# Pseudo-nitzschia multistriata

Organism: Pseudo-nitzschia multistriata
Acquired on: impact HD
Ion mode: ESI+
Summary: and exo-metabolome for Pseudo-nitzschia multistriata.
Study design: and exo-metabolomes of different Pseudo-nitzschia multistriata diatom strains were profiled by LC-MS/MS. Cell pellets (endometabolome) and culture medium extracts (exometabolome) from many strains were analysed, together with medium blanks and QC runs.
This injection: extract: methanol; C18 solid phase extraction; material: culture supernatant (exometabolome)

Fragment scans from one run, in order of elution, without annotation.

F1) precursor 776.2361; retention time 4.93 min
<masses>223.040 225.021 284.992 299.046 355.058 356.058 357.056 359.017 371.090 429.081</masses>
<heights>31 13 25 56 100 33 19 46 29 22</heights>

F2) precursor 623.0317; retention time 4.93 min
<masses>331.941 393.961 413.967 455.979 475.987 477.983 540.003 541.007 558.013 623.032</masses>
<heights>12 15 11 14 21 35 87 12 25 100</heights>

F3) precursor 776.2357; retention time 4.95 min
<masses>223.041 284.993 299.046 300.047 355.058 356.059 357.055 359.017 371.090 429.080</masses>
<heights>31 28 56 16 100 34 17 49 24 19</heights>

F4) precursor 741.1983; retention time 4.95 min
<masses>167.026 225.019 239.073 299.045 300.046 301.043 344.966 359.018 360.018 415.030</masses>
<heights>43 18 32 100 22 14 14 56 18 16</heights>

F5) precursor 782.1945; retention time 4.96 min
<masses>122.058 223.041 299.047 300.046 301.042 355.059 356.062 357.057 358.058 782.190</masses>
<heights>42 35 52 49 37 72 57 100 47 94</heights>

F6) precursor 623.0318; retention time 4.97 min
<masses>393.961 413.967 415.964 455.981 475.989 477.981 540.003 541.001 558.015 623.032</masses>
<heights>23 11 12 16 20 36 91 15 30 100</heights>

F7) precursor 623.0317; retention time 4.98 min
<masses>393.957 413.968 415.964 455.980 475.988 477.983 540.003 541.006 558.017 623.032</masses>
<heights>13 9 10 16 11 30 82 9 29 100</heights>

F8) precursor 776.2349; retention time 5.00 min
<masses>167.026 184.045 223.042 284.992 299.047 300.046 355.059 356.057 357.056 359.017</masses>
<heights>21 18 26 20 42 20 100 23 23 51</heights>

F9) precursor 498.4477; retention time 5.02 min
<masses>123.004 227.180 255.211 270.224 271.228 295.134 298.258 299.259 300.267 316.268</masses>
<heights>9 9 9 100 13 7 83 23 5 7</heights>

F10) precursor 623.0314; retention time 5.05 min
<masses>393.960 413.969 415.960 455.979 475.988 477.983 540.002 541.006 558.015 623.032</masses>
<heights>19 14 11 20 22 32 85 11 30 100</heights>

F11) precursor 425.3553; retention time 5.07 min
<masses>81.025 85.056 109.025 123.005 127.039 155.038 156.043 237.088 385.165 423.222</masses>
<heights>32 24 41 13 30 100 14 24 18 19</heights>

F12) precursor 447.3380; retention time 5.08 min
<masses>107.045 123.005 123.043 137.061 144.014 321.189 391.201 445.238 445.313 447.339</masses>
<heights>5 12 6 5 5 5 7 5 11 100</heights>

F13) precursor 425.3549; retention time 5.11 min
<masses>71.038 81.024 85.056 109.025 123.005 124.049 127.040 155.038 181.055 237.088</masses>
<heights>12 29 24 54 10 10 48 100 10 11</heights>

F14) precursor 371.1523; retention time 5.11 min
<masses>109.062 121.026 123.043 123.081 182.062 195.074 325.318 368.413 369.413 371.152</masses>
<heights>6 7 18 7 5 6 6 10 9 100</heights>

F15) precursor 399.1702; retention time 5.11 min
<masses>95.043 109.063 142.904 144.901 160.918 209.051 311.115 319.207 379.310 399.170</masses>
<heights>2 2 32 3 2 3 2 7 2 100</heights>

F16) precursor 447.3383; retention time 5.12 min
<masses>123.044 133.066 135.082 148.990 237.088 321.191 444.336 445.291 445.344 447.341</masses>
<heights>4 5 4 7 4 5 4 5 6 100</heights>

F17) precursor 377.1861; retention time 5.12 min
<masses>109.059 123.007 123.044 124.049 127.033 157.034 193.057 297.225 298.228 375.203</masses>
<heights>6 7 8 7 6 7 7 100 10 6</heights>

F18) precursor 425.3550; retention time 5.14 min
<masses>71.038 81.024 85.057 109.025 110.028 127.039 128.043 155.038 156.043 173.051</masses>
<heights>11 29 13 32 5 32 5 100 6 8</heights>

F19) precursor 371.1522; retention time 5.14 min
<masses>123.044 125.022 126.064 133.062 284.994 368.413 369.177 369.285 369.418 371.151</masses>
<heights>6 6 4 4 4 10 4 4 4 100</heights>

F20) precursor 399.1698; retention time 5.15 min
<masses>123.042 142.905 149.062 169.055 197.050 267.099 319.204 357.133 397.345 399.169</masses>
<heights>3 33 2 2 2 2 7 2 2 100</heights>

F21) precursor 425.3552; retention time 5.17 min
<masses>71.037 81.024 82.028 85.057 109.025 124.050 127.039 155.038 156.042 173.051</masses>
<heights>5 39 4 18 41 4 45 100 12 7</heights>

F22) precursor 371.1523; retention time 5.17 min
<masses>121.064 123.003 123.042 130.124 137.064 183.032 368.378 369.290 369.380 371.153</masses>
<heights>6 7 7 8 9 8 22 7 12 100</heights>

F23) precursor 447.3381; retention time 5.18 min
<masses>88.071 97.023 101.020 119.048 121.064 123.043 137.021 321.196 445.307 447.337</masses>
<heights>3 4 3 3 3 5 3 4 7 100</heights>

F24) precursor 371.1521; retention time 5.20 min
<masses>81.026 107.048 123.042 181.057 235.108 368.379 368.411 369.380 369.420 371.153</masses>
<heights>6 11 8 10 7 19 19 13 8 100</heights>

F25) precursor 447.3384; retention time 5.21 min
<masses>121.024 123.043 124.049 237.089 321.191 444.198 445.201 445.308 445.356 447.338</masses>
<heights>8 10 10 8 8 14 22 10 11 100</heights>

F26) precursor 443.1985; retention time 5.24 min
<masses>123.004 123.043 124.049 142.905 160.919 201.100 209.053 363.235 364.243 443.198</masses>
<heights>1 1 1 16 2 1 1 7 1 100</heights>

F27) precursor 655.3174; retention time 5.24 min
<masses>180.999 283.092 313.105 369.172 487.123 543.189 544.190 599.253 600.257 655.317</masses>
<heights>26 25 49 72 17 87 25 100 31 68</heights>

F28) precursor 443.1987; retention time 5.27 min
<masses>123.044 124.050 142.905 144.900 151.081 160.917 363.237 364.237 441.214 443.198</masses>
<heights>2 1 16 2 2 2 4 1 1 100</heights>

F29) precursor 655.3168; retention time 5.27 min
<masses>180.998 283.092 313.107 369.171 487.123 543.187 544.190 599.252 600.259 655.318</masses>
<heights>30 15 39 59 16 91 26 100 29 53</heights>

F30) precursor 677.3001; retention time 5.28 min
<masses>409.170 410.171 471.125 495.256 551.326 607.387 621.233 622.238 623.241 677.299</masses>
<heights>17 5 5 4 4 2 8 4 1 100</heights>

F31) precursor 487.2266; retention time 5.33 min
<masses>123.041 142.905 144.902 160.919 209.054 319.208 367.272 368.277 407.263 487.226</masses>
<heights>1 11 1 1 1 1 6 1 5 100</heights>

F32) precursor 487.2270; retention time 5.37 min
<masses>89.015 121.064 133.056 142.905 177.081 239.127 367.269 368.278 407.264 487.226</masses>
<heights>2 2 2 11 2 2 6 2 3 100</heights>

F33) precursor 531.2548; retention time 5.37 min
<masses>142.905 251.026 307.093 363.162 364.162 411.299 412.302 419.228 451.295 531.255</masses>
<heights>2 2 3 6 1 11 2 1 4 100</heights>

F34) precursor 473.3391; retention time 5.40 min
<masses>111.004 123.005 251.025 307.094 308.100 363.161 364.164 470.320 471.367 473.340</masses>
<heights>1 1 20 20 3 14 3 1 1 100</heights>

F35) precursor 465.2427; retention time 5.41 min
<masses>179.075 195.073 209.052 349.149 385.171 385.282 386.285 387.291 463.255 463.295</masses>
<heights>4 5 4 3 4 100 22 5 5 6</heights>

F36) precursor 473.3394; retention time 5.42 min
<masses>123.005 124.049 251.027 252.035 307.095 308.100 363.161 364.167 471.328 473.339</masses>
<heights>2 1 19 1 16 1 9 3 2 100</heights>

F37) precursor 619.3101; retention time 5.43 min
<masses>331.941 393.960 413.965 455.982 475.988 477.983 499.355 540.003 558.013 619.310</masses>
<heights>1 2 2 3 2 4 5 13 4 100</heights>

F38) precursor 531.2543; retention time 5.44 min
<masses>133.051 142.904 251.028 307.098 363.159 364.166 411.299 419.227 451.294 531.254</masses>
<heights>4 3 5 13 28 4 7 7 3 100</heights>

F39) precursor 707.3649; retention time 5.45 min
<masses>587.414 605.426 606.429 607.424 619.311 620.313 707.364</masses>
<heights>2 1 1 1 1 1 100</heights>

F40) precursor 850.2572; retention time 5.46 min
<masses>223.041 284.993 299.046 355.058 356.059 357.057 359.017 360.018 371.090 429.081</masses>
<heights>21 20 45 100 32 21 46 15 32 22</heights>

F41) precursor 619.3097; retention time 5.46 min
<masses>393.962 413.967 415.962 455.981 475.989 477.982 499.360 540.004 558.015 619.309</masses>
<heights>5 3 3 4 6 8 6 23 8 100</heights>

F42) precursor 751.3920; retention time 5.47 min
<masses>133.051 631.441 649.451 650.462 651.455 652.463 663.336 749.409 751.392</masses>
<heights>1 1 1 1 2 1 1 1 100</heights>

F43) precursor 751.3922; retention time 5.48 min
<masses>631.440 632.443 649.448 650.454 651.458 652.457 663.341 664.340 751.391</masses>
<heights>2 1 2 1 2 1 1 1 100</heights>

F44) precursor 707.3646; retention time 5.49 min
<masses>587.411 605.422 606.423 607.429 705.389 707.364</masses>
<heights>3 1 1 2 1 100</heights>

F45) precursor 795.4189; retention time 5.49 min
<masses>132.105 675.474 693.478 694.483 695.484 696.492 707.363 795.419</masses>
<heights>1 1 2 4 4 1 2 100</heights>

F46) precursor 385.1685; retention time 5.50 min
<masses>123.044 181.067 183.033 185.107 195.070 207.112 251.071 382.394 383.395 385.167</masses>
<heights>5 4 5 4 4 5 4 13 4 100</heights>

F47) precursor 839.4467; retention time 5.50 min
<masses>123.006 180.079 183.035 737.504 738.502 739.512 740.520 751.396 837.458 839.445</masses>
<heights>2 1 1 3 4 4 1 2 1 100</heights>

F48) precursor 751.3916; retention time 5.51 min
<masses>123.004 385.168 631.435 632.443 649.451 650.454 651.455 749.403 749.537 751.391</masses>
<heights>1 1 1 1 1 1 2 1 1 100</heights>

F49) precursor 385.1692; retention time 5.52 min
<masses>123.005 124.050 137.024 179.040 181.055 183.035 195.075 382.397 383.225 385.169</masses>
<heights>8 4 4 6 6 11 5 9 5 100</heights>

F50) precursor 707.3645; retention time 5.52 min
<masses>123.004 181.055 211.070 385.169 551.325 587.409 607.431 705.385 705.508 707.365</masses>
<heights>1 1 1 2 1 2 1 1 1 100</heights>

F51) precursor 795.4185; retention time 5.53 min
<masses>123.003 132.103 184.048 197.053 323.127 693.478 694.480 695.482 793.427 795.420</masses>
<heights>1 1 1 1 1 2 1 2 2 100</heights>

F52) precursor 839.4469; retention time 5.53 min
<masses>137.023 173.049 253.088 311.125 737.508 738.512 739.514 751.391 837.470 839.446</masses>
<heights>2 3 2 3 2 7 4 2 4 100</heights>

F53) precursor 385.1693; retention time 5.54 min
<masses>98.942 121.024 123.003 179.074 181.053 237.086 253.083 255.100 382.396 385.170</masses>
<heights>7 14 14 7 10 17 7 8 9 100</heights>

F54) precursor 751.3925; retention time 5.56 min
<masses>88.067 123.005 221.094 351.172 650.459 651.459 663.458 749.411 749.527 751.394</masses>
<heights>2 4 2 2 2 3 2 5 4 100</heights>

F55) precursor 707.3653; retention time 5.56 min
<masses>123.005 123.045 381.180 385.173 495.261 551.329 587.414 705.382 705.502 707.368</masses>
<heights>4 3 3 4 4 3 4 4 4 100</heights>

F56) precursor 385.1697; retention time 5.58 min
<masses>109.027 109.061 123.007 123.046 139.040 142.904 183.036 255.101 383.173 385.170</masses>
<heights>10 15 10 11 9 60 10 34 94 100</heights>

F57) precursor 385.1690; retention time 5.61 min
<masses>98.943 109.062 123.005 142.906 169.058 197.053 251.102 383.176 383.266 385.170</masses>
<heights>8 5 11 33 7 7 6 69 7 100</heights>

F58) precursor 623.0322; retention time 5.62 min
<masses>331.939 351.946 393.961 415.962 455.981 475.988 477.984 540.004 558.013 623.032</masses>
<heights>10 8 19 11 17 16 29 100 30 90</heights>

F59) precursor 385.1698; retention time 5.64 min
<masses>123.001 133.068 137.021 142.902 165.025 253.085 255.099 343.119 383.177 385.168</masses>
<heights>6 7 7 11 7 6 10 8 21 100</heights>

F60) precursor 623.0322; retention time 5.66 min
<masses>331.940 393.962 413.970 455.981 475.990 477.981 540.003 541.005 558.016 623.030</masses>
<heights>10 14 11 21 20 41 100 14 29 100</heights>

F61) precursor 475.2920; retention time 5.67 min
<masses>123.004 147.083 251.026 252.030 307.094 308.098 309.103 363.161 364.166 419.228</masses>
<heights>3 5 100 11 92 19 3 77 16 4</heights>

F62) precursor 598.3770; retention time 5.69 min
<masses>122.059 123.004 123.058 124.050 125.053 181.056 195.073 363.159 595.386</masses>
<heights>21 2 4 100 8 2 2 5 3</heights>

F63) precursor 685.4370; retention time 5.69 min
<masses>123.006 137.022 195.073 197.052 209.053 323.128 513.251 683.372 683.420 685.438</masses>
<heights>4 4 4 6 7 5 4 4 5 100</heights>

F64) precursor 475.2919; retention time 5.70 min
<masses>147.083 251.027 252.031 253.035 307.095 308.098 363.160 364.165 419.226 473.345</masses>
<heights>3 100 13 3 79 16 57 16 4 4</heights>

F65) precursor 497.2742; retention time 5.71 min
<masses>123.004 181.052 195.072 207.074 237.093 311.132 441.212 442.210 495.236 497.275</masses>
<heights>9 4 5 5 7 5 29 12 4 100</heights>

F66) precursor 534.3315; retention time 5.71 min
<masses>251.026 252.031 307.094 308.097 363.161 364.163 365.167 419.227 420.228 497.274</masses>
<heights>22 5 54 12 100 23 3 24 6 18</heights>

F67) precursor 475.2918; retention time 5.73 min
<masses>137.024 251.027 252.031 307.094 308.099 309.103 363.160 364.163 419.225 473.339</masses>
<heights>4 100 10 92 16 3 78 12 4 10</heights>

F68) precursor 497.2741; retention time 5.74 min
<masses>123.005 181.055 195.072 235.106 237.086 311.126 441.207 442.206 495.251 497.274</masses>
<heights>10 7 9 14 13 10 31 9 9 100</heights>

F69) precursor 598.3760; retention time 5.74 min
<masses>122.059 123.006 124.050 125.054 181.055 193.058 209.053 251.107 323.134 363.164</masses>
<heights>20 5 100 11 3 4 4 4 3 7</heights>

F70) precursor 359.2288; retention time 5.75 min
<masses>87.978 88.035 119.046 197.054 209.053 269.116 334.924 357.140 357.246 359.228</masses>
<heights>13 3 3 3 4 4 3 5 3 100</heights>

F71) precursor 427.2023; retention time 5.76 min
<masses>123.005 124.050 142.905 181.055 183.036 237.091 295.137 347.242 425.202 427.202</masses>
<heights>4 4 22 3 2 3 3 6 2 100</heights>

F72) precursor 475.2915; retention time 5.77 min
<masses>123.041 173.049 174.985 251.026 252.030 307.093 308.099 363.161 364.165 473.341</masses>
<heights>5 5 5 100 12 87 10 57 24 9</heights>

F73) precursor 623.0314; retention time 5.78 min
<masses>393.961 413.963 415.964 455.979 475.989 477.985 540.002 541.005 558.014 623.033</masses>
<heights>20 13 13 21 18 38 100 13 31 99</heights>

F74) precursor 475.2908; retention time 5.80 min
<masses>123.006 137.022 197.055 251.026 307.093 308.100 363.163 364.164 419.229 473.333</masses>
<heights>10 9 8 79 100 29 58 12 11 26</heights>

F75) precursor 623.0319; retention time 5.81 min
<masses>393.961 413.968 415.963 455.980 475.987 477.985 540.002 541.004 558.014 623.032</masses>
<heights>19 8 12 15 20 41 96 16 30 100</heights>

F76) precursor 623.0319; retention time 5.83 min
<masses>331.943 393.958 413.967 415.962 455.980 475.986 477.984 540.004 558.012 623.033</masses>
<heights>12 14 13 14 17 24 39 95 38 100</heights>

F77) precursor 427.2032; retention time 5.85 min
<masses>123.007 124.049 142.906 179.041 181.057 183.035 197.056 237.089 385.169 427.203</masses>
<heights>11 10 20 20 12 12 12 22 26 100</heights>

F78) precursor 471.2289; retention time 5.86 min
<masses>124.051 142.906 209.053 223.070 251.026 307.092 363.159 392.269 469.305 471.232</masses>
<heights>3 14 4 3 11 6 7 3 8 100</heights>

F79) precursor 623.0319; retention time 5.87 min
<masses>331.939 393.960 413.967 415.967 455.980 475.987 477.985 540.005 558.016 623.031</masses>
<heights>13 22 13 12 17 22 30 90 26 100</heights>

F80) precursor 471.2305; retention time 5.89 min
<masses>142.905 160.918 251.028 267.099 307.095 363.160 391.275 392.275 469.307 471.232</masses>
<heights>14 2 4 2 4 4 3 2 5 100</heights>

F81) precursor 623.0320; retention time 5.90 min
<masses>331.941 393.962 413.968 455.979 475.986 477.987 540.003 541.005 558.014 623.035</masses>
<heights>11 20 13 23 26 39 95 11 33 100</heights>

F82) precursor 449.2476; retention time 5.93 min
<masses>113.019 123.005 124.050 233.092 251.110 293.123 369.286 370.290 447.288 449.241</masses>
<heights>5 5 7 4 5 7 100 19 8 12</heights>

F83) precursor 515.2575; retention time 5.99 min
<masses>123.004 137.022 142.904 181.057 209.052 237.090 307.099 395.306 513.298 515.260</masses>
<heights>6 5 5 5 4 6 6 6 3 100</heights>

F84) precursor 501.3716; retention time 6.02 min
<masses>179.040 179.075 181.054 193.057 195.074 223.071 237.086 253.086 499.355 501.371</masses>
<heights>4 5 4 4 6 7 7 4 5 100</heights>

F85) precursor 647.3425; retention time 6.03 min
<masses>173.047 197.054 295.133 329.146 527.392 528.389 567.382 644.492 645.491 647.343</masses>
<heights>1 1 1 1 4 1 1 2 2 100</heights>

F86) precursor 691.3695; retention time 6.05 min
<masses>123.005 209.055 265.090 329.143 519.259 571.417 572.415 590.433 603.315 691.369</masses>
<heights>1 1 1 1 1 3 1 1 1 100</heights>

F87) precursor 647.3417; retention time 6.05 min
<masses>137.024 197.055 239.066 311.131 527.388 528.389 644.507 645.333 645.495 647.342</masses>
<heights>1 2 1 1 3 1 1 1 1 100</heights>

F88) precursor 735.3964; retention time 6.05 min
<masses>123.004 237.094 615.444 634.457 635.466 647.342 648.344 733.419 733.555 735.395</masses>
<heights>1 1 1 1 1 2 1 1 1 100</heights>

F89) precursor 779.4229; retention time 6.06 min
<masses>118.085 122.060 271.099 659.464 679.490 691.369 692.366 693.382 777.568 779.424</masses>
<heights>1 1 1 1 1 3 2 1 1 100</heights>

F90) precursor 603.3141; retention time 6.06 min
<masses>132.106 197.051 209.056 217.084 267.098 329.148 483.360 519.259 520.261 603.315</masses>
<heights>4 4 6 4 4 5 6 6 4 100</heights>

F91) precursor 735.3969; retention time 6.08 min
<masses>123.005 197.053 615.442 633.460 634.452 635.459 647.348 733.375 733.555 735.396</masses>
<heights>1 1 2 1 1 1 1 1 1 100</heights>

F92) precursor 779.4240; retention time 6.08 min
<masses>255.103 659.470 660.474 677.481 678.487 679.490 691.366 692.372 777.580 779.424</masses>
<heights>1 1 1 1 1 1 1 1 1 100</heights>

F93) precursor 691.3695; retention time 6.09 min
<masses>123.004 123.044 325.147 329.144 519.252 571.418 572.424 689.489 689.530 691.370</masses>
<heights>1 1 1 1 1 2 1 1 1 100</heights>

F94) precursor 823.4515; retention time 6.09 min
<masses>221.092 253.123 309.120 703.496 721.508 722.512 723.518 735.395 736.395 823.451</masses>
<heights>1 1 1 1 1 3 1 4 1 100</heights>

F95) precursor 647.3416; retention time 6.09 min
<masses>123.006 173.052 197.053 237.086 311.130 329.151 385.169 527.388 645.472 647.342</masses>
<heights>5 3 4 5 3 3 5 5 3 100</heights>

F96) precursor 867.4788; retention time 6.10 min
<masses>181.053 202.153 267.099 337.152 441.210 765.545 767.545 779.426 780.418 867.479</masses>
<heights>2 2 3 2 2 2 3 9 3 100</heights>

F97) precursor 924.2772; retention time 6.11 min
<masses>223.041 299.046 355.058 356.059 357.056 359.017 371.091 372.091 429.081 430.082</masses>
<heights>23 41 100 36 18 53 46 17 34 16</heights>

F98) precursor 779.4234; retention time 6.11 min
<masses>122.059 195.075 235.111 311.127 551.329 552.341 691.367 692.370 777.600 779.423</masses>
<heights>4 2 2 1 1 2 2 2 1 100</heights>

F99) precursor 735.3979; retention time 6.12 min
<masses>123.004 181.059 237.090 319.213 335.133 397.173 647.344 733.363 733.541 735.398</masses>
<heights>2 3 3 2 2 2 2 2 3 100</heights>

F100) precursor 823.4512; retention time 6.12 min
<masses>123.006 137.022 165.084 181.057 251.107 311.133 353.149 735.402 821.599 823.452</masses>
<heights>4 3 3 4 3 4 3 5 3 100</heights>
